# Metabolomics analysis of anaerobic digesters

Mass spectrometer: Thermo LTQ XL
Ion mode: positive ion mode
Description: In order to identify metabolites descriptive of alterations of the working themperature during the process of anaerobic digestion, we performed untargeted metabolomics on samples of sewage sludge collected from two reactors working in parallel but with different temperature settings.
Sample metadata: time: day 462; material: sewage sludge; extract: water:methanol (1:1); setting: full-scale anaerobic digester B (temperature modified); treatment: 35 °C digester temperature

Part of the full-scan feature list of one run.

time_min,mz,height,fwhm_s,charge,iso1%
11.90,239.043,2.5e4,13,-,-
11.90,122.945,1.3e4,4,-,-
11.90,347.055,1.3e4,5,-,-
11.90,384.025,1.2e4,11,-,-
11.90,266.157,1.0e4,11,-,-
11.90,452.633,9.9e3,12,-,-
11.90,153.063,8.5e3,9,-,-
11.91,326.067,8.9e4,23,-,-
11.91,243.287,1.0e4,21,-,-
11.93,609.175,6.7e4,44,-,-
11.93,406.072,4.8e4,52,-,-
11.93,286.123,2.5e4,6,-,-
11.93,308.089,2.4e4,19,-,-
11.93,382.949,1.0e4,12,-,-
11.94,366.054,3.2e4,49,-,-
11.94,233.035,2.9e4,16,-,-
11.94,146.093,1.3e4,9,-,-
11.94,66.149,1.2e4,124,-,-
11.96,104.107,3.9e5,10,-,-
11.96,594.203,2.8e4,35,-,-
11.97,76.075,1.9e4,11,-,-
11.97,311.095,1.2e4,17,-,-
11.99,268.103,2.9e4,35,-,-
11.99,610.179,1.8e4,19,-,-
11.99,222.152,1.3e4,27,-,-
12.00,158.912,1.4e4,42,-,-
12.00,255.017,1.0e4,11,-,-
12.00,178.925,9.1e3,10,-,-
12.02,88.075,6.4e4,42,-,-
12.03,96.921,5.2e4,57,-,-
12.03,602.187,1.3e4,5,-,-
12.03,459.634,1.2e4,14,-,-
12.03,285.974,1.2e4,26,-,-
12.03,458.347,1.1e4,12,-,-
12.03,384.082,9.4e3,6,-,-
12.05,593.702,1.2e4,7,-,-
12.05,114.893,8.1e3,12,-,-
12.06,324.076,2.4e4,14,-,-
12.06,308.079,1.0e4,8,-,-
12.06,217.104,8.1e3,11,-,-
12.09,601.189,1.9e4,34,-,-
12.09,459.137,1.8e4,56,-,-
12.11,79.988,3.1e4,9,-,-
12.11,80.948,2.9e4,11,-,-
12.11,308.089,2.5e4,12,-,-
12.11,62.981,1.3e4,19,-,-
12.11,269.101,9.1e3,7,-,-
12.12,165.109,5.0e4,19,-,-
12.12,376.932,8.9e3,8,-,-
12.15,384.081,1.4e4,20,-,-
12.15,508.332,1.3e4,14,-,-
12.15,214.084,1.3e4,12,-,-
12.15,568.332,1.1e4,5,-,-
12.15,332.074,9.8e3,8,-,-
12.15,98.000,7.9e3,8,-,-
12.15,65.012,7.7e3,12,-,-
12.15,164.116,7.7e3,5,-,-
12.16,123.091,1.1e5,19,-,-
12.16,286.121,3.3e4,28,-,-
12.16,76.075,2.3e4,17,-,-
12.16,265.111,2.0e4,12,-,-
12.18,471.354,1.7e4,10,-,-
12.19,288.110,1.7e5,121,-,-
12.19,450.649,5.0e4,33,-,-
12.19,286.254,1.2e4,21,-,-
12.21,212.086,3.1e4,79,-,-
12.21,112.895,2.8e4,41,-,-
12.21,98.918,1.8e4,18,-,-
12.21,384.025,1.4e4,16,-,-
12.21,375.250,1.2e4,12,-,-
12.22,74.096,7.9e4,26,-,-
12.22,286.106,3.2e4,17,-,-
12.22,567.328,3.0e4,13,-,-
12.22,164.113,2.3e4,20,-,-
12.22,240.015,1.1e4,10,-,-
12.22,194.614,9.4e3,33,-,-
12.24,165.109,6.3e4,17,-,-
12.24,268.103,2.4e4,14,-,-
12.24,122.945,1.3e4,12,-,-
12.27,595.197,2.0e4,60,-,-
12.27,376.932,7.6e3,14,-,-
12.31,324.063,1.9e4,13,-,-
12.31,64.017,1.6e4,13,-,-
12.31,386.073,1.5e4,13,-,-
12.31,368.051,8.6e3,7,-,-
12.33,286.128,1.7e4,53,-,-
12.33,593.703,9.8e3,9,-,-
12.34,344.167,3.2e5,51,-,-
12.34,287.117,3.0e5,126,-,-
12.34,325.073,1.1e5,54,-,-
12.34,458.635,4.2e4,16,-,-
12.34,80.948,3.2e4,12,-,-
12.34,594.205,2.1e4,20,-,-
12.34,82.026,1.9e4,36,-,-
12.34,77.071,1.7e4,20,-,-
12.34,114.893,1.4e4,17,-,-
12.34,697.522,1.2e4,10,-,-
12.36,346.163,2.1e4,28,-,-
12.39,345.170,3.3e4,32,-,-
12.39,382.028,2.2e4,43,-,-
12.39,362.026,1.6e4,42,-,-
12.39,458.347,1.5e4,11,-,-
12.39,179.035,1.5e4,17,-,-
12.40,288.117,3.1e4,4,-,-
12.40,311.095,1.7e4,32,-,-
12.42,164.107,2.6e4,6,-,-
12.42,451.151,2.1e4,8,-,-
12.42,308.103,1.7e4,24,-,-
12.42,455.348,1.1e4,6,-,-
12.42,150.094,8.4e3,5,-,-
12.43,326.067,8.2e4,16,-,-
12.43,170.128,3.5e4,87,-,-
12.43,449.216,2.5e4,55,-,-
12.43,114.091,1.6e4,14,-,-
12.43,217.104,9.6e3,16,-,-
12.45,324.077,2.1e4,27,-,-
12.45,451.646,2.0e4,33,-,-
12.45,222.152,1.9e4,18,-,-
12.45,98.918,1.3e4,52,-,-
12.47,568.332,1.0e4,10,-,-
12.47,242.087,9.6e3,10,-,-
12.47,285.973,9.2e3,11,-,-
12.49,611.171,1.4e4,18,-,-
12.49,508.332,1.1e4,23,-,-
12.52,101.071,3.2e4,17,-,-
12.52,459.634,1.2e4,12,-,-
12.53,268.096,3.5e4,10,1,19
12.53,82.945,1.0e4,7,-,-
12.53,240.015,9.3e3,5,-,-
12.53,327.071,7.8e3,7,-,-
12.55,308.090,1.4e4,5,-,-
12.55,106.971,8.9e3,8,-,-
12.56,286.106,3.4e4,18,-,-
12.56,164.106,2.7e4,16,-,-
12.56,286.100,1.7e4,17,-,-
12.58,165.109,7.0e4,6,1,16
12.58,286.098,1.4e4,26,-,-
12.58,428.055,9.2e3,8,-,-
12.59,288.117,1.8e4,12,-,-
12.59,274.274,1.1e4,4,-,-
12.61,268.098,2.4e4,5,-,-
12.62,192.141,8.5e4,38,-,-
12.62,326.067,6.8e4,26,-,-
12.62,206.046,1.3e4,53,-,-
12.62,398.002,1.1e4,24,-,-
12.64,165.109,8.0e4,4,-,-
12.64,219.097,2.0e4,8,-,-
12.64,59.061,1.6e4,5,-,-
12.64,269.102,8.3e3,12,-,-
12.65,594.205,1.8e4,20,-,-
12.65,466.623,1.7e4,8,-,-
12.65,402.046,1.3e4,40,-,-
12.65,370.295,9.5e3,25,-,-
12.67,234.917,1.2e4,15,-,-
12.67,214.084,1.1e4,31,-,-
12.67,601.189,1.1e4,17,-,-
12.67,146.094,8.9e3,25,-,-
12.68,130.158,8.4e4,51,-,-
12.68,286.108,3.6e4,10,-,-
12.68,288.117,2.7e4,10,-,-
12.68,151.096,1.2e4,44,-,-
12.68,60.045,9.8e3,16,-,-
12.70,384.025,1.3e4,20,-,-
12.70,611.173,9.1e3,10,-,-
12.71,345.170,2.3e4,16,-,-
12.71,120.967,1.5e4,15,-,-
12.73,165.109,9.2e4,5,-,-
12.74,83.060,1.1e4,18,-,-
12.76,123.091,2.0e5,35,-,-
12.76,105.042,4.9e4,5,-,-
12.76,65.019,2.6e4,9,-,-
12.77,289.113,2.0e4,11,-,-
12.77,60.057,1.0e4,7,-,-
12.77,194.613,8.7e3,7,-,-
12.77,199.180,8.2e3,9,-,-
12.79,146.018,1.2e4,14,-,-
12.79,78.955,1.1e4,16,-,-
12.82,123.091,2.3e5,6,-,-
12.83,81.987,8.6e4,135,-,-
12.83,326.068,6.8e4,20,-,-
12.83,80.948,1.2e4,10,-,-
12.83,306.263,1.1e4,7,-,-
12.83,241.049,1.1e4,10,-,-
12.83,158.985,9.7e3,41,-,-
12.84,112.896,1.9e4,7,-,-
12.84,382.028,1.8e4,25,-,-
12.84,551.354,1.8e4,20,-,-
12.84,288.202,1.7e4,32,-,-
12.86,286.098,1.5e4,26,-,-
12.86,286.254,9.6e3,20,-,-
12.86,166.114,7.6e3,17,-,-
12.87,261.130,1.0e4,10,-,-
12.89,178.125,5.2e4,85,-,-
12.89,64.014,2.5e4,12,-,-
12.89,60.063,2.3e4,32,-,-
12.89,256.964,1.1e4,10,-,-
12.89,204.016,9.0e3,11,-,-
12.89,168.122,7.7e3,19,-,-
12.90,117.113,1.4e4,12,-,-
12.92,204.141,2.8e4,24,-,-
12.92,362.025,9.2e3,26,-,-
12.92,199.180,8.8e3,6,-,-
12.92,375.250,8.8e3,15,-,-
12.93,158.912,7.9e3,11,-,-
12.95,288.117,2.7e4,41,-,-
12.95,303.068,1.8e4,9,-,-
12.95,268.084,8.2e3,8,-,-
12.96,289.113,1.5e4,14,-,-
12.96,391.284,1.4e4,17,-,-
12.96,60.057,7.7e3,12,-,-
12.96,269.097,7.7e3,11,-,-
12.98,268.103,2.3e4,6,-,-
12.98,286.126,1.2e4,6,-,-
12.98,217.104,1.1e4,18,-,-
12.98,240.015,9.8e3,10,-,-
12.98,149.023,8.2e3,8,-,-
12.99,288.120,1.2e4,10,-,-
13.01,165.109,1.2e5,20,-,-
13.01,268.098,3.5e4,8,-,-
13.02,118.086,3.9e4,62,-,-
13.02,77.071,2.3e4,17,-,-
13.02,64.015,1.9e4,12,-,-
13.02,311.095,1.4e4,25,-,-
13.04,324.062,1.3e4,16,-,-
13.04,398.002,1.1e4,37,-,-
13.04,308.102,1.1e4,5,-,-
13.04,274.274,9.0e3,11,-,-
13.04,386.074,8.9e3,13,-,-
13.05,123.091,2.8e5,6,-,-
13.05,364.091,2.9e4,75,-,-
13.05,269.101,1.1e4,15,-,-
13.05,310.099,8.4e3,5,-,-
13.07,326.067,5.4e4,12,-,-
13.07,144.982,1.0e4,26,-,-
13.07,420.280,8.7e3,9,-,-
13.08,88.075,9.6e4,215,-,-
13.08,289.113,1.3e4,7,-,-
13.08,568.332,1.1e4,40,-,-
13.08,300.946,7.5e3,6,-,-
13.10,449.218,1.6e4,7,-,-
13.10,234.917,1.4e4,22,-,-
13.10,524.305,1.1e4,14,-,-
13.10,83.060,9.3e3,11,-,-
13.11,74.096,1.3e5,64,-,-
13.11,286.128,1.3e4,14,-,-
13.11,114.091,1.3e4,25,-,-
13.11,243.287,1.0e4,25,-,-
13.11,179.035,1.0e4,12,-,-
13.11,207.159,9.9e3,20,-,-
13.11,324.079,7.6e3,5,-,-
13.14,286.124,1.8e4,26,-,-
13.14,82.026,1.4e4,20,-,-
13.16,64.015,2.2e4,14,-,-
13.16,217.104,9.7e3,7,-,-
13.19,268.098,2.8e4,7,-,-
13.20,165.109,1.3e5,10,-,-
13.20,112.896,1.9e4,12,-,-
13.20,151.096,9.3e3,6,-,-
13.20,595.380,8.7e3,10,-,-
13.22,286.107,3.3e4,20,-,-
13.22,411.321,1.2e4,12,-,-
13.22,164.171,1.1e4,53,-,-
13.22,80.948,1.1e4,24,-,-
13.22,163.132,7.7e3,9,-,-
13.23,325.073,5.9e4,31,-,-
13.23,326.067,4.6e4,15,-,-
13.23,60.063,2.4e4,13,-,-
13.23,345.169,1.2e4,7,-,-
13.25,112.895,3.3e4,12,-,-
13.25,166.114,1.1e4,10,-,-
13.26,508.331,1.8e4,6,-,-
13.28,104.107,2.9e4,24,-,-
13.28,268.103,2.1e4,24,-,-
13.28,360.958,1.4e4,10,-,-
13.28,274.274,9.2e3,4,-,-
13.29,419.276,3.0e4,24,1,27
13.30,463.302,3.1e4,28,-,-
13.30,284.085,1.9e4,41,-,-
13.30,79.991,1.7e4,4,-,-
13.30,324.076,1.5e4,30,-,-
13.30,524.304,1.4e4,8,-,-
13.30,164.119,1.1e4,17,-,-
13.30,206.046,9.3e3,9,-,-
13.32,286.121,3.8e4,27,-,-
13.32,480.280,8.9e3,24,-,-
13.33,61.047,1.4e4,10,-,-
13.35,104.992,2.1e5,14,-,-
13.35,192.141,1.1e5,107,1,8
13.35,176.139,3.7e4,66,-,-
13.35,311.096,1.8e4,39,-,-
13.35,237.979,1.4e4,18,-,-
13.35,200.019,1.3e4,6,-,-
13.35,464.306,1.1e4,11,-,-
13.35,306.263,1.0e4,8,-,-
13.36,101.071,4.2e4,12,-,-
13.38,123.091,3.8e5,11,1,4
13.38,414.321,1.3e4,48,-,-
13.38,402.047,1.3e4,47,-,-
13.38,376.932,9.4e3,6,-,-
13.38,277.062,7.5e3,13,-,-
13.41,96.921,3.1e4,12,-,-
13.41,146.094,1.5e4,8,-,-
13.41,373.017,1.2e4,30,-,-
13.41,139.991,1.1e4,4,-,-
13.41,219.037,7.7e3,5,-,-
13.42,77.071,1.9e4,8,-,-
13.42,114.892,1.3e4,55,-,-
13.42,155.154,8.0e3,6,-,-
13.44,123.091,4.2e5,4,1,4
13.45,117.113,1.3e4,35,-,-
13.45,164.119,1.1e4,13,-,-
13.45,345.170,1.0e4,12,-,-
13.45,82.026,9.6e3,34,-,-
13.47,165.109,1.9e5,16,-,-
13.47,326.067,4.0e4,24,-,-
13.47,286.122,1.8e4,36,-,-
13.47,79.991,1.4e4,6,-,-
13.47,320.094,1.2e4,26,-,-
13.47,286.129,1.1e4,6,-,-
13.47,524.305,1.1e4,13,-,-
13.47,200.019,1.1e4,7,-,-
13.47,200.027,9.2e3,5,-,-
13.48,59.061,1.6e4,5,-,-
13.50,164.098,1.3e4,16,-,-
13.50,234.917,8.9e3,15,-,-
13.51,120.966,3.8e5,7,-,-
13.53,479.278,2.9e4,7,-,-
13.53,268.103,1.8e4,10,-,-
13.54,286.107,2.2e4,14,-,-
13.57,289.113,1.3e4,39,-,-
13.57,217.104,8.4e3,6,-,-
13.59,123.091,4.0e5,4,-,-
13.59,112.895,3.2e4,21,-,-
13.59,455.348,1.1e4,32,-,-
13.60,120.966,3.0e5,4,-,-
13.60,178.125,4.6e4,30,-,-
13.60,164.080,1.8e4,30,-,-
13.60,164.140,1.7e4,28,-,-
13.60,375.015,1.3e4,7,-,-
13.60,82.970,9.1e3,8,-,-
13.60,168.123,8.7e3,13,-,-
13.62,165.109,2.2e5,4,-,-
13.62,288.117,1.7e4,24,-,-
13.62,151.096,1.1e4,18,-,-
13.63,74.096,1.1e5,60,-,-
13.63,101.070,4.9e4,60,-,-
13.65,123.091,4.1e5,4,-,-
13.65,326.068,2.2e4,7,-,-
13.66,140.001,3.9e5,8,-,-
13.68,158.012,1.9e5,4,-,-
13.68,463.306,1.2e4,6,-,-
13.68,206.046,1.2e4,16,-,-
13.68,250.941,9.5e3,6,-,-
13.69,146.093,3.1e4,12,-,-
13.69,183.047,2.9e4,21,2,25
13.69,436.944,1.7e4,18,-,-
13.69,223.010,1.0e4,32,-,-
13.70,166.106,1.4e5,35,-,-
13.70,131.117,1.1e5,12,-,-
13.70,240.999,9.3e4,52,-,-
13.70,278.955,6.9e4,46,-,-
13.70,305.087,1.2e4,10,-,-
13.70,200.105,1.0e4,36,-,-
13.70,301.984,8.8e3,5,-,-
13.72,158.012,2.8e5,5,-,-
13.72,180.978,2.7e5,45,1,5
13.72,338.968,8.9e4,43,-,-
13.72,384.082,5.2e4,19,-,-
13.72,200.030,2.0e4,20,-,-
13.72,165.050,1.6e4,32,-,-
13.72,200.014,1.5e4,14,-,-
13.72,496.956,1.3e4,22,-,-
13.72,572.942,1.3e4,22,-,-
13.72,197.960,1.2e4,10,-,-
13.72,243.287,9.7e3,53,-,-
13.73,184.045,2.4e4,38,-,-
13.73,77.071,1.9e4,22,-,-
13.73,524.305,1.2e4,10,-,-
13.75,256.955,8.6e3,9,-,-
13.76,165.109,2.7e5,12,1,5
13.76,164.106,7.1e4,7,-,-
13.76,200.018,3.9e4,16,-,-
13.76,114.091,1.3e4,15,-,-
13.78,98.975,3.7e4,10,-,-
13.78,303.068,1.3e4,10,-,-
13.78,208.557,1.1e4,12,-,-
13.78,102.033,9.5e3,11,-,-
13.79,104.107,2.5e4,9,-,-
13.79,98.975,2.1e4,9,-,-
13.79,240.015,2.0e4,22,-,-
13.79,260.197,1.7e4,18,-,-
13.79,262.042,1.5e4,20,-,-
13.79,183.061,1.3e4,22,-,-
13.79,191.022,1.2e4,19,-,-
13.79,155.154,1.1e4,9,-,-
13.79,257.977,9.2e3,11,-,-
13.79,282.013,9.1e3,7,-,-
13.81,200.016,2.4e4,18,-,-
13.81,455.348,1.3e4,10,-,-
13.81,157.997,8.5e3,9,-,-
